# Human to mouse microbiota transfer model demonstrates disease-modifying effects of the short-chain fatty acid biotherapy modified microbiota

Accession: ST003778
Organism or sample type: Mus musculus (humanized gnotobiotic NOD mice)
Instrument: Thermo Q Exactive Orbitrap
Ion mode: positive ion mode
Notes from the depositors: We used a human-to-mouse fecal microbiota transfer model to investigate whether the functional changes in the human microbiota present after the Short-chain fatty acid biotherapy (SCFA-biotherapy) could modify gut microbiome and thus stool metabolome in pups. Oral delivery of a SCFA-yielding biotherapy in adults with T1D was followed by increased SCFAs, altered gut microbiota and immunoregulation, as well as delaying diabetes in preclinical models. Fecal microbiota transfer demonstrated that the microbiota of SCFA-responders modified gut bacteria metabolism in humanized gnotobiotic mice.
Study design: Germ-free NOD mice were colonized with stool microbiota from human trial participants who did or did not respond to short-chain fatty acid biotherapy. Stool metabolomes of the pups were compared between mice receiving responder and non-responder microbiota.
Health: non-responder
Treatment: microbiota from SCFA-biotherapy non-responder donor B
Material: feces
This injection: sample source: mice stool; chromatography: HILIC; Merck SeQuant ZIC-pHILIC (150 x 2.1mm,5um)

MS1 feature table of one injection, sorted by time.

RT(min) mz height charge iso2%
9.25 368.2181 1.3e6 - -
9.25 146.0603 1.2e6 - -
9.27 209.1036 5.2e6 - -
9.27 140.0709 3.1e6 - -
9.27 344.1332 2.3e6 - -
9.27 216.0696 2.1e6 - -
9.27 345.0871 1.5e6 - -
9.27 212.1287 1.2e6 - -
9.27 605.2693 1.1e6 - -
9.27 137.0599 1.1e6 - -
9.27 226.1284 1.1e6 - -
9.28 322.1433 4.5e6 - -
9.28 231.0858 4.1e6 - -
9.30 172.1085 2.0e6 - -
9.30 275.0754 1.9e6 - -
9.30 369.1399 1.6e6 - -
9.30 194.1400 1.6e6 - -
9.30 327.1272 1.3e6 - -
9.30 215.1247 1.3e6 - -
9.30 153.0550 1.1e6 - -
9.31 329.1834 2.7e6 - -
9.31 836.3929 2.1e6 - -
9.31 179.0820 2.0e6 - -
9.31 138.0495 1.7e6 - -
9.31 366.2139 1.1e6 - -
9.33 282.1202 3.9e6 - -
9.33 291.1078 3.1e6 - -
9.33 239.1228 2.7e6 - -
9.33 424.1826 2.1e6 - -
9.33 218.0928 1.4e6 - -
9.33 382.1496 1.3e6 - -
9.33 247.1162 1.1e6 - -
9.33 208.1185 1.1e6 - -
9.33 365.1349 1.1e6 - -
9.34 144.0659 5.7e6 - -
9.34 154.0866 3.4e6 - -
9.34 227.1281 1.8e6 - -
9.34 243.1068 1.8e6 - -
9.34 279.0943 1.3e6 - -
9.36 409.1725 5.0e6 - -
